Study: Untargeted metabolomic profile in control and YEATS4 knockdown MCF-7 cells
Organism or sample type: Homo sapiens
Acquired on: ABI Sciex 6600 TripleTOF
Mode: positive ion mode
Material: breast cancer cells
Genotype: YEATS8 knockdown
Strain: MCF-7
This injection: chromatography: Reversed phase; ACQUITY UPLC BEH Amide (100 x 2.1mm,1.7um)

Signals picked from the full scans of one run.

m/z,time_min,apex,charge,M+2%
699.422,7.97,2.3e3,1,-
925.276,7.98,6.4e3,-,-
924.879,7.98,5.8e3,-,-
531.160,7.98,3.9e3,-,-
771.064,7.98,3.5e3,-,-
972.047,7.99,1.1e4,-,-
1110.334,7.99,9.5e3,-,-
1110.192,7.99,6.4e3,-,-
286.099,7.99,5.8e3,1,-
779.760,7.99,5.5e3,3,-
925.072,7.99,5.4e3,-,-
873.554,7.99,4.1e3,1,33
661.200,7.99,3.3e3,-,-
978.393,7.99,2.9e3,1,-
1113.916,7.99,2.7e3,-,-
322.089,7.99,2.3e3,-,-
874.144,7.99,1.9e3,-,-
246.190,7.99,1.9e3,-,-
1113.474,7.99,1.5e3,-,-
971.793,8.00,1.4e4,-,-
863.704,8.00,9.3e3,3,-
863.595,8.00,7.0e3,-,-
971.293,8.00,6.5e3,1,-
1110.615,8.00,5.9e3,-,-
1110.482,8.00,5.7e3,-,-
864.263,8.00,5.4e3,-,-
972.167,8.00,5.3e3,-,-
1110.055,8.00,4.9e3,-,-
777.437,8.00,4.7e3,-,-
974.543,8.00,4.7e3,-,-
974.167,8.00,4.1e3,2,-
1109.904,8.00,3.6e3,1,-
332.573,8.00,3.0e3,-,-
1113.332,8.00,2.6e3,-,-
998.536,8.00,2.5e3,3,-
450.034,8.00,2.1e3,-,-
537.622,8.00,2.1e3,-,-
1113.759,8.00,2.1e3,-,-
974.799,8.00,1.8e3,-,-
910.866,8.00,1.5e3,-,-
701.083,8.01,1.4e4,3,-
526.061,8.01,7.4e3,-,-
1036.554,8.01,6.8e3,1,-
205.161,8.01,6.3e3,-,-
701.758,8.01,6.1e3,-,-
526.315,8.01,5.9e3,-,-
309.105,8.01,5.8e3,-,-
1018.048,8.01,5.4e3,2,-
444.048,8.01,4.7e3,-,-
1037.892,8.01,4.4e3,-,-
1110.769,8.01,3.7e3,-,-
974.414,8.01,3.2e3,2,-
530.004,8.01,2.1e3,-,-
304.109,8.01,2.1e3,-,-
251.133,8.01,1.9e3,-,-
280.110,8.01,1.6e3,-,-
681.623,8.02,9.7e3,2,-
681.376,8.02,8.8e3,1,-
1018.297,8.02,6.1e3,-,-
908.162,8.02,5.1e3,3,-
901.481,8.02,3.0e3,-,-
737.076,8.02,2.8e3,-,-
1017.792,8.02,2.6e3,1,-
909.503,8.02,2.1e3,-,-
342.030,8.02,2.0e3,-,-
250.101,8.02,1.5e3,-,-
340.041,8.03,9.4e3,-,-
953.745,8.03,9.4e3,2,-
508.023,8.03,8.2e3,-,-
824.781,8.03,3.1e3,3,-
758.805,8.03,3.0e3,-,-
258.671,8.03,2.9e3,-,-
158.956,8.03,2.6e3,-,-
306.087,8.03,2.2e3,-,-
342.035,8.03,2.1e3,-,-
248.105,8.03,2.0e3,-,-
636.165,8.03,1.8e3,-,-
332.575,8.03,1.8e3,-,-
516.340,8.03,1.5e3,-,-
953.996,8.04,9.3e3,-,-
820.700,8.04,4.5e3,-,-
349.085,8.04,2.5e3,-,-
887.375,8.04,1.9e3,-,-
207.067,8.04,1.7e3,-,-
991.270,8.05,7.8e3,-,-
991.522,8.05,5.7e3,-,-
892.330,8.05,3.7e3,1,-
835.304,8.05,3.5e3,2,-
459.636,8.05,2.2e3,-,-
923.842,8.05,1.9e3,-,-
484.995,8.05,1.9e3,-,-
247.103,8.07,1.2e4,-,-
1002.370,8.07,4.1e3,-,-
531.156,8.07,3.3e3,-,-
1002.765,8.07,2.6e3,-,-
835.638,8.07,2.5e3,-,-
341.040,8.07,2.4e3,-,-
870.346,8.07,2.3e3,1,-
851.304,8.07,2.3e3,-,-
227.122,8.07,2.0e3,-,-
